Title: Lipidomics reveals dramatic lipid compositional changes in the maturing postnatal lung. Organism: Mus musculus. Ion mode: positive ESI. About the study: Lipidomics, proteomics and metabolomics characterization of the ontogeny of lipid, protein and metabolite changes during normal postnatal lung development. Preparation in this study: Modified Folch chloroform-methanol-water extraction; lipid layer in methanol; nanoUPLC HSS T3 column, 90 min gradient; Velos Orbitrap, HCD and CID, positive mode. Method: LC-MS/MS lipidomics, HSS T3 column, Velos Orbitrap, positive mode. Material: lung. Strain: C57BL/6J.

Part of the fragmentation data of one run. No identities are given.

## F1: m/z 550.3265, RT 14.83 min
m/z	Intensity
181.0103	306
443.9050	1244
489.2586	690
491.1915	9999
492.2755	3343
506.1954	310
507.2472	965
520.8222	594
532.1621	949

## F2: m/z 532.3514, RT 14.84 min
m/z	Intensity
319.1067	428
375.1699	9999
431.2318	7934
487.2940	2502
532.3503	440

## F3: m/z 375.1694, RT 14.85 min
m/z	Intensity
263.0452	5063
319.1074	9999
375.1698	5039

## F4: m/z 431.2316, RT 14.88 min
m/z	Intensity
98.9838	9818
208.9512	485
263.0451	3684
319.1075	7856
361.0289	375
373.1886	1406
375.1697	5268
388.2124	633
415.2360	653
416.2390	9999

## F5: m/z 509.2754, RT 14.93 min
m/z	Intensity
184.0515	9381
327.2763	1007
355.7420	769
361.1114	5742
363.1979	4501
385.2801	1754
415.1163	712
415.9864	1111
417.3475	2950
448.9550	1934
450.2850	1026
451.0876	869
453.2888	9999
454.2314	2683
464.1652	740
465.0326	739
466.1910	1541
478.7068	797
490.4179	2330
491.3422	4525
492.2842	8860
500.7613	1222

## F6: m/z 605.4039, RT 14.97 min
m/z	Intensity
367.2403	619
532.3508	1202
545.4020	478
546.3148	1783
547.3559	9999
553.4756	509
587.2893	977
588.2821	1846

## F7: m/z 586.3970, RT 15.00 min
m/z	Intensity
220.9856	382
387.4026	411
414.9879	605
450.1234	432
487.2920	998
512.2849	2102
525.5805	543
526.3069	1003
527.2187	1500
528.1481	929
530.2075	1083
531.1603	597
534.7772	2223
535.6484	636
537.0394	357
542.4520	676
554.9237	566
557.0201	617
566.2015	899
567.3805	543
568.2765	1208
569.4298	9999

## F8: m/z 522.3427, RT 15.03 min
m/z	Intensity
104.1065	360
184.0724	9999
185.0759	3667
186.0766	2695

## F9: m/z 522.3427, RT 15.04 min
m/z	Intensity
183.9762	7895
184.9790	3635
186.0040	2386
502.3847	446
504.2732	9999
505.0053	409

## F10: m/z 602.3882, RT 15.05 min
m/z	Intensity
104.1066	9999
184.0719	320
221.0046	568
239.0153	437
240.0981	471
266.0623	1007
284.0735	354
427.2074	326
457.2170	537
486.2798	1839
502.3260	574
542.3069	448
584.3198	305

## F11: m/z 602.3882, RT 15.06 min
m/z	Intensity
240.1413	407
483.2797	488
542.2901	9999
543.3297	1478
544.3513	2741
550.5620	388
566.3942	360
584.2524	1816
585.2774	431
593.9477	466

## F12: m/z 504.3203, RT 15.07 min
m/z	Intensity
444.2025	354
445.2649	1250
487.2596	9999

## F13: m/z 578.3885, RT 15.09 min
m/z	Intensity
123.1181	796
184.1227	7485
340.4110	893
356.8486	779
426.1558	879
504.2691	787
518.3832	3073
519.3651	2007
520.3892	9999
522.3500	815
523.2142	1489
524.9894	780
526.7692	1147
527.6990	729
542.2610	1470
546.9683	1312
549.0467	1327
550.5099	720
560.3186	5898
561.4073	886
568.4099	682
569.3600	933

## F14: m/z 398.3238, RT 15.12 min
m/z	Intensity
85.0104	1317
156.9965	366
219.1876	1257
237.2359	2115
241.1288	732
255.1834	1233
269.1665	908
283.2015	976
297.1855	441
339.2140	9999
340.1429	776

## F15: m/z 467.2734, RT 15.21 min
m/z	Intensity
104.1358	307
184.0160	1843
313.3136	578
404.1904	558
423.1269	507
438.8121	367
449.2177	9999
450.2298	4023

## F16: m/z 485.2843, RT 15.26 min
m/z	Intensity
102.9180	617
109.0986	718
133.0853	2876
135.0062	624
146.9810	1820
147.9291	581
177.1107	1088
184.0726	1628
185.0743	854
186.2233	670
249.0717	694
269.2787	720
302.3419	657
333.0620	685
390.3603	717
411.2562	760
445.5398	633
458.1359	657
485.2784	9999

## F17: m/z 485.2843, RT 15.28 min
m/z	Intensity
184.0797	365
221.0103	318
291.2214	328
359.1921	855
378.0059	1802
378.7990	452
392.8336	9999
427.2886	579
467.2714	1532
468.2940	846
476.9008	2507

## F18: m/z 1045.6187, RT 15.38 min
m/z	Intensity
303.9924	524
337.2351	333
502.4412	1129
520.3124	9999
542.3479	2605
543.2976	1346
544.4446	1520
718.2142	343
759.1238	324
786.5264	1016
799.5337	709
913.5493	652
943.2421	629
953.5658	488
963.8953	461
984.5602	987
987.6672	572
1002.7097	367
1011.6610	432
1028.5884	666
1045.6033	1313

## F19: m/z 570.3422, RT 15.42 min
m/z	Intensity
104.1065	4489
105.1097	1338
184.0722	9999
185.0757	3091
186.0764	1839
552.3320	917
570.3419	1137

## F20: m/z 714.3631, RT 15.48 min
m/z	Intensity
200.0659	485
381.1082	388
449.2781	374
451.8531	434
479.5863	573
520.2830	9999
520.9672	519
568.3569	607
609.4725	456
611.2433	1955
612.1552	1415
613.7902	2417
614.4106	2837
615.4575	1006
624.2247	774
630.3067	668
638.7207	497
662.6141	354
670.2877	452
696.3833	1463
697.5422	1296
705.8162	369

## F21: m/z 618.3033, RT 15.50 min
m/z	Intensity
104.1066	9999
162.9458	381
180.9561	673
198.9668	407
236.9821	768
282.0400	419
319.1926	5336
337.2032	991
439.1899	552
443.1849	1013
455.1850	1474
473.1950	1048
499.2093	310
502.2577	1499
558.2839	641

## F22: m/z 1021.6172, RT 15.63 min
m/z	Intensity
307.2152	1079
312.3519	1371
359.2860	1969
520.3232	4509
523.2241	1791
542.5035	2370
543.2605	1649
544.6037	1855
570.0532	1043
621.6429	1194
698.2792	2295
711.0314	2425
833.3574	1726
883.6660	2131
918.4091	3056
941.9288	1437
960.5175	9999
962.4049	1622
969.1348	1753
970.3448	3010
994.4708	1921
1003.5894	1776

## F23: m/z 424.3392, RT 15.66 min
m/z	Intensity
149.0954	1272
157.0430	1588
160.9754	1453
165.0293	1745
167.0565	1597
175.1900	1971
179.1129	2492
189.1480	1718
193.1805	1433
241.1080	1312
245.1063	9999
255.1478	2735
263.1487	5791
269.1497	2405
281.1689	1618
283.1147	2793
295.2055	1681
309.1762	1620
365.2033	7142
379.2946	1744
406.1711	3583
407.2940	5999

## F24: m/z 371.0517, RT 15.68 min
m/z	Intensity
129.0424	1252
147.0496	1489
195.0076	2939
203.0334	519
225.2513	426
237.1032	340
241.2432	754
253.0419	338
259.2090	4482
268.3014	762
295.0017	1065
296.1307	369
311.0901	2367
328.9905	9999
330.0098	769
349.1696	353
352.4136	510
353.2030	3423
355.1282	2944

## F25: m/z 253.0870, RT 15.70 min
m/z	Intensity
59.0723	775
138.0027	2203
154.1460	421
156.0895	633
169.0333	388
178.2256	1302
179.2219	442
193.0420	403
194.0664	312
195.0279	1025
196.1232	5624
197.1304	760
207.1528	876
210.9799	2939
217.1629	511
221.0945	339
235.1016	9999
236.2092	4306

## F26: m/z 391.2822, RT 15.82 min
m/z	Intensity
109.1010	473
126.0212	9984
127.0252	680
149.0225	9999
167.0327	805
248.2432	576
266.2546	810

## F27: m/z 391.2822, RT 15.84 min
m/z	Intensity
113.0695	2827
125.9653	713
148.9413	9999
166.9730	1885
238.2523	402
261.1086	1817
266.2238	485
279.1398	8686
279.8515	384
331.1975	373
335.3448	344
355.3715	315
373.2071	897

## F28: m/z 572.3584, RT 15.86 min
m/z	Intensity
184.0722	9999
185.0757	2171
186.0764	1306

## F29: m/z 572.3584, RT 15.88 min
m/z	Intensity
183.9502	9145
184.9332	2741
185.9788	1631
552.2427	300
554.3652	9999
555.4064	374

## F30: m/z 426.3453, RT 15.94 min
m/z	Intensity
162.1448	3088
164.1683	3273
166.0879	2775
179.0856	2220
180.1504	2832
246.3002	6874
247.2123	9216
257.0594	2684
264.2694	2704
265.2838	5533
270.2579	2406
271.2406	2262
284.1531	2548
297.2333	3230
299.2270	3153
311.1753	2824
325.2466	2273
366.1047	8258
367.2292	9999
381.3154	2035
408.2722	6868
409.3044	5232

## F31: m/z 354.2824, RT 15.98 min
m/z	Intensity
103.0320	9999
175.0216	6498
255.1215	354
336.2597	677
337.1694	4016

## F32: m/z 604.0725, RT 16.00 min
m/z	Intensity
387.2238	1066
441.4416	2688
485.2327	792
523.4214	625
529.3959	1027
530.1342	924
543.3284	1300
544.3006	9999
545.2949	2107
546.3633	1616
552.0784	2873
554.5447	616
559.3900	1027
561.1151	826
562.3190	651
565.2690	626
568.1838	867
573.7828	597
574.7440	826
585.3962	835
586.4056	3508
587.5151	2746

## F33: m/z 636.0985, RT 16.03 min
m/z	Intensity
171.9756	2871
575.9995	9999
576.9566	683
618.1289	3623
619.1246	2517

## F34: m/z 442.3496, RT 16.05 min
m/z	Intensity
109.1490	1466
125.1311	1509
137.0161	1963
144.9069	5715
163.0677	1359
189.1549	1274
221.1601	3444
227.0967	3076
239.1288	9472
245.1417	2960
263.1615	2404
270.1729	4956
271.0791	2754
281.2467	2762
319.1597	3880
365.3560	1556
379.2584	2131
383.2228	8727
384.1099	1696
397.2765	9999
424.3366	8532
425.2555	2122

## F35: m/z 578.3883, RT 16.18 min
m/z	Intensity
184.1214	631
400.9249	594
425.2478	306
478.8305	346
505.4409	429
510.1516	578
518.3227	714
519.8713	2851
520.5003	9999
526.5126	762
527.5260	1158
533.9826	397
535.2786	1307
542.3998	1390
546.3976	409
549.5373	698
558.2635	330
560.4229	3261
561.5232	1290
570.5978	323

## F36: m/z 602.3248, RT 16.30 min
m/z	Intensity
184.0135	324
295.8420	347
494.3305	551
502.9030	9999
542.3245	6723
543.2581	788
544.3907	403
584.3907	1038
585.4470	504

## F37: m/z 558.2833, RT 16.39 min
m/z	Intensity
104.1066	9359
146.9805	412
162.9459	430
180.9561	1140
184.0722	2430
198.9669	489
236.9821	601
296.0552	314
319.1925	9999
337.2027	1949
375.2486	477
443.1852	905
455.1842	637
499.2434	1084
502.2574	953
558.2832	344

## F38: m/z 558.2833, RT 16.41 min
m/z	Intensity
183.9843	638
282.0221	1324
439.2729	500
443.1602	581
455.1902	699
458.9199	921
499.1573	9999
500.2131	1289
502.2119	7524
503.0896	503
507.0141	1406
540.4152	1206
541.3698	987

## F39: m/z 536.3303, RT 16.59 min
m/z	Intensity
104.1066	2507
149.0440	954
167.0544	404
184.0723	9999
281.0495	1297
299.0601	2658
344.9743	402
359.0266	418
415.0345	1311
518.3208	540
536.3317	1935

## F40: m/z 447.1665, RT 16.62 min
m/z	Intensity
99.1185	744
141.1023	4050
215.0969	575
223.0379	689
258.9887	954
271.1523	800
279.1204	1783
289.1890	4890
307.1898	2134
335.1578	7040
341.0683	635
388.1881	866
389.1994	9999
391.2018	5151
402.2230	614
402.9991	629
415.2896	552
417.0229	1053
428.6774	1003
429.4352	2995
431.0558	5493
432.1493	660

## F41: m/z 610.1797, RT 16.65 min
m/z	Intensity
149.0438	1421
167.0543	569
184.0721	5307
221.0829	2253
239.0933	1523
281.0492	1017
285.0079	3037
299.0600	2131
344.9740	605
355.0676	9999
400.9820	745
415.0343	799
418.9921	834
489.2218	310

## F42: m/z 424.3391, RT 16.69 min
m/z	Intensity
151.0450	1586
157.0170	1854
161.0475	3004
163.1864	1763
165.1191	1997
175.0559	2239
179.0351	2344
189.1578	2217
193.0862	1524
207.1254	1536
241.1167	2293
245.1419	9999
255.1361	3428
263.1484	6625
269.0632	3128
281.0581	2537
283.0736	3081
295.1749	3457
309.1854	3712
365.1581	7140
406.1006	1694
407.2543	3164

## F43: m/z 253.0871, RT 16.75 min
m/z	Intensity
138.0025	3352
151.0342	317
169.1248	422
178.1472	1689
181.1295	392
183.1093	357
193.0590	891
194.2287	632
194.9557	1226
196.1084	5229
197.0124	305
207.2125	679
210.2373	346
211.0481	1794
217.1864	441
235.1578	9999
236.1177	3506

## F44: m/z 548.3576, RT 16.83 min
m/z	Intensity
104.1066	316
184.0723	9999
185.0759	3398
186.0766	2179
530.3470	324
548.3577	394

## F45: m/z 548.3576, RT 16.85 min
m/z	Intensity
183.9556	7250
184.9943	2893
186.0671	1706
530.3153	9999
531.2753	513

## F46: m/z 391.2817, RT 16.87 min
m/z	Intensity
113.0621	3718
148.9205	9999
166.9179	1542
260.9802	2761
279.0739	8920
279.6907	328
349.2531	335
373.3367	1448
374.1276	668

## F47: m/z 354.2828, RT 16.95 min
m/z	Intensity
103.0741	9999
175.0123	6923
336.2039	898
337.1643	3205

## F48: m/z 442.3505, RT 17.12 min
m/z	Intensity
184.0396	308
242.1136	854
271.1359	3293
383.2198	343
397.2178	9999
398.1348	456
424.1991	1466
425.2365	430

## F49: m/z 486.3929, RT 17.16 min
m/z	Intensity
100.1114	2828
128.9527	9999
133.0866	3074
152.1124	1980
157.1095	2076
174.9219	1786
184.0720	6311
251.9655	2005
261.8813	1991
326.1247	1962
344.0454	1683

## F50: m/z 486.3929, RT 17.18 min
m/z	Intensity
270.1766	360
313.3495	355
314.3614	314
315.1816	3318
365.3851	341
379.3815	319
392.9765	514
405.0054	483
408.2439	455
423.2065	515
426.3839	317
427.2791	1041
430.1727	381
441.2551	9999
442.1873	482
445.0867	598
451.4205	672
455.9483	880
466.2114	458
468.2619	2352
469.2694	1881

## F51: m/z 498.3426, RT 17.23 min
m/z	Intensity
104.1064	550
184.0721	9999
185.0757	4033
186.0764	3122
480.3330	459
498.3431	926

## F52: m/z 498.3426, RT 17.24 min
m/z	Intensity
184.0222	7348
184.9924	3569
186.0004	2529
478.3049	462
480.3316	9999
481.1652	305

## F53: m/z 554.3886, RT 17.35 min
m/z	Intensity
413.2531	1100
495.6718	551
496.3279	9999
502.7109	573
509.4489	1310
524.0370	363
536.3511	1021
537.3585	3354

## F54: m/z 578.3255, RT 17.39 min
m/z	Intensity
184.0885	1090
240.0503	635
250.0685	632
262.9891	361
267.9735	875
271.1818	507
321.9754	3879
405.2932	360
433.2529	463
434.2352	968
462.3786	431
463.2880	452
475.3463	585
489.1237	371
508.3319	1236
517.4398	557
518.3165	9999
519.3035	4812
520.2050	1651
535.2612	3833
560.2922	6152
561.3490	1363

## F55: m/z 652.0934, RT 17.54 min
m/z	Intensity
142.9713	308
170.9574	1575
184.0793	487
496.3047	955
497.4266	1203
534.2888	318
536.2637	351
549.1969	467
592.3540	482
600.7963	600
634.2084	1361
635.0389	9999
635.7285	340

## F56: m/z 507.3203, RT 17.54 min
m/z	Intensity
104.1065	9999
105.1098	344
184.0720	563
195.0565	857
204.0613	352
223.0694	542
232.0738	315
240.0977	2075
313.2719	2219
342.1837	1124
342.6841	456
351.1886	659
462.2796	1400
463.2816	340
478.3261	4311
479.3286	805
480.2905	1363
498.3165	448
507.3248	691

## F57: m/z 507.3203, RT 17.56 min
m/z	Intensity
104.0920	1138
184.0622	1423
240.0612	408
324.3392	320
342.3971	1965
366.3467	572
448.4005	646
462.3115	798
468.7752	735
469.4028	312
478.1059	4580
479.4279	660
489.2818	1985
490.3364	3562
498.4652	9999
499.4668	704

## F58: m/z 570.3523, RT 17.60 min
m/z	Intensity
184.0207	8612
552.3412	9999
553.4108	1712

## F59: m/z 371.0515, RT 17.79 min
m/z	Intensity
128.9688	974
147.0662	920
194.9642	2472
203.1505	332
241.2037	947
259.1508	3213
268.2826	403
294.9820	1004
311.1798	9999
312.2386	547
328.9799	9237
330.1970	401
339.2981	340
353.2161	2268
354.2531	541
355.1532	2015

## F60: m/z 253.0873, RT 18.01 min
m/z	Intensity
138.0652	4155
151.0862	310
178.0215	1527
193.1305	740
194.2397	848
195.1488	1146
196.1129	6894
207.1357	375
210.8415	3283
217.1823	765
235.1608	9999
236.1293	3125

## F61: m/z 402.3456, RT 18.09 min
m/z	Intensity
85.0108	1290
86.0108	395
239.2940	676
240.1465	1256
241.2337	613
341.2567	1477
342.2427	9872
343.2245	9999

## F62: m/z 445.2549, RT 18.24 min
m/z	Intensity
167.1434	372
175.1400	395
177.2240	370
183.0584	329
187.2188	353
201.1756	1282
210.9564	612
215.1497	698
229.0239	9999
269.1277	684
363.2085	311
389.2176	555
427.3125	956
429.0022	7704
430.3385	621

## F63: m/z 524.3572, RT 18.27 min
m/z	Intensity
104.1065	631
184.0723	9999
185.0757	2612
186.0764	1904
506.3475	319
524.3566	314
